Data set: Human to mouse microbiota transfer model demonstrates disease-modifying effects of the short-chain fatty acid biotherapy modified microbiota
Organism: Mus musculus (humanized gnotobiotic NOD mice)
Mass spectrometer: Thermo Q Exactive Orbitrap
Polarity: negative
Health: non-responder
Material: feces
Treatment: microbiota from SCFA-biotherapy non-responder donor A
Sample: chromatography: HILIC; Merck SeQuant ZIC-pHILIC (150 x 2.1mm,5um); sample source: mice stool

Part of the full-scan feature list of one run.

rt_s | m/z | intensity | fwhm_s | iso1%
461 | 141.056 | 1.6e6 | 13 | -
461 | 317.197 | 1.5e6 | 8 | -
461 | 316.083 | 1.5e6 | 9 | -
462 | 210.126 | 3.2e6 | 10 | -
462 | 300.109 | 3.2e6 | 9 | -
462 | 427.130 | 3.1e6 | 7 | -
462 | 171.103 | 3.1e6 | 13 | -
462 | 223.109 | 2.9e6 | 9 | -
462 | 170.082 | 2.8e6 | 9 | -
462 | 276.088 | 2.7e6 | 11 | -
462 | 247.119 | 2.7e6 | 13 | -
462 | 326.124 | 2.5e6 | 6 | -
462 | 183.066 | 2.5e6 | 21 | -
462 | 244.083 | 2.4e6 | 33 | -
462 | 246.077 | 2.3e6 | 9 | -
462 | 183.077 | 2.3e6 | 6 | -
462 | 250.109 | 2.2e6 | 8 | -
462 | 331.119 | 2.2e6 | 13 | -
462 | 266.127 | 2.1e6 | 5 | -
462 | 554.282 | 2.1e6 | 8 | -
462 | 331.151 | 2.0e6 | 5 | -
462 | 232.119 | 2.0e6 | 9 | -
462 | 172.098 | 1.9e6 | 6 | -
462 | 155.035 | 1.8e6 | 11 | -
462 | 215.093 | 1.6e6 | 12 | -
462 | 412.124 | 1.3e6 | 12 | -
462 | 225.041 | 3.2e6 | 13 | -
462 | 281.067 | 3.2e6 | 12 | -
462 | 138.056 | 2.7e6 | 14 | -
462 | 145.051 | 2.5e6 | 18 | -
462 | 165.067 | 2.4e6 | 6 | -
462 | 210.041 | 2.4e6 | 9 | -
462 | 188.093 | 2.1e6 | 9 | -
462 | 383.098 | 2.1e6 | 13 | -
462 | 229.108 | 1.7e6 | 7 | -
462 | 195.031 | 1.5e6 | 10 | -
463 | 255.051 | 2.9e6 | 12 | -
463 | 247.082 | 2.4e6 | 36 | -
463 | 274.076 | 1.9e6 | 5 | -
463 | 167.046 | 1.6e6 | 7 | -
463 | 338.089 | 1.3e6 | 6 | -
463 | 245.103 | 1.0e6 | 7 | -
464 | 299.077 | 2.7e6 | 14 | -
464 | 275.077 | 2.7e6 | 28 | -
464 | 221.012 | 2.1e6 | 5 | -
464 | 221.066 | 1.7e6 | 5 | -
464 | 345.118 | 1.5e6 | 14 | -
464 | 306.157 | 1.4e6 | 8 | -
464 | 317.135 | 1.3e6 | 5 | -
464 | 244.046 | 1.2e6 | 7 | -
465 | 244.615 | 2.4e6 | 12 | -
465 | 549.237 | 2.3e6 | 8 | -
465 | 323.125 | 9.8e5 | 18 | -
467 | 144.066 | 2.8e6 | 17 | -
467 | 329.086 | 2.2e6 | 19 | -
467 | 332.044 | 1.6e6 | 9 | -
467 | 178.026 | 1.4e6 | 9 | -
467 | 283.264 | 7.1e5 | 62 | -
468 | 260.078 | 2.9e6 | 12 | -
468 | 313.106 | 1.6e6 | 11 | -
468 | 219.124 | 1.1e6 | 15 | -
468 | 293.176 | 8.3e5 | 77 | -
468 | 210.992 | 7.0e5 | 5 | -
469 | 285.041 | 1.8e6 | 13 | -
469 | 314.137 | 1.0e6 | 26 | -
469 | 414.115 | 5.3e5 | 5 | -
470 | 224.056 | 2.5e6 | 20 | -
470 | 249.088 | 1.7e6 | 16 | -
470 | 274.130 | 1.2e6 | 13 | -
470 | 398.145 | 7.5e5 | 24 | -
470 | 164.072 | 7.3e5 | 11 | -
470 | 177.077 | 6.4e5 | 5 | -
471 | 256.094 | 1.6e6 | 13 | -
471 | 206.075 | 9.5e5 | 16 | -
471 | 321.028 | 6.5e5 | 6 | -
471 | 357.118 | 6.2e5 | 10 | -
471 | 228.034 | 6.0e5 | 13 | -
472 | 232.073 | 1.1e6 | 13 | -
472 | 351.156 | 6.2e5 | 17 | -
472 | 189.056 | 6.2e5 | 8 | -
472 | 188.129 | 5.5e5 | 25 | -
472 | 147.066 | 1.8e6 | 29 | -
472 | 165.044 | 1.3e6 | 10 | -
472 | 269.114 | 1.2e6 | 28 | -
472 | 363.145 | 1.2e6 | 15 | -
472 | 165.037 | 1.2e6 | 5 | -
472 | 255.099 | 8.3e5 | 18 | -
472 | 274.093 | 6.5e5 | 23 | -
472 | 353.134 | 6.4e5 | 11 | -
472 | 363.122 | 6.1e5 | 15 | -
473 | 349.152 | 2.0e6 | 16 | -
473 | 392.181 | 5.3e5 | 25 | -
473 | 215.129 | 5.1e5 | 10 | -
473 | 117.019 | 4.9e5 | 5 | -
474 | 181.069 | 1.5e6 | 16 | -
474 | 207.077 | 7.8e5 | 14 | -
474 | 390.049 | 7.2e5 | 9 | -
474 | 225.161 | 7.0e5 | 51 | -
474 | 196.072 | 6.7e5 | 10 | -
474 | 168.078 | 6.3e5 | 5 | -
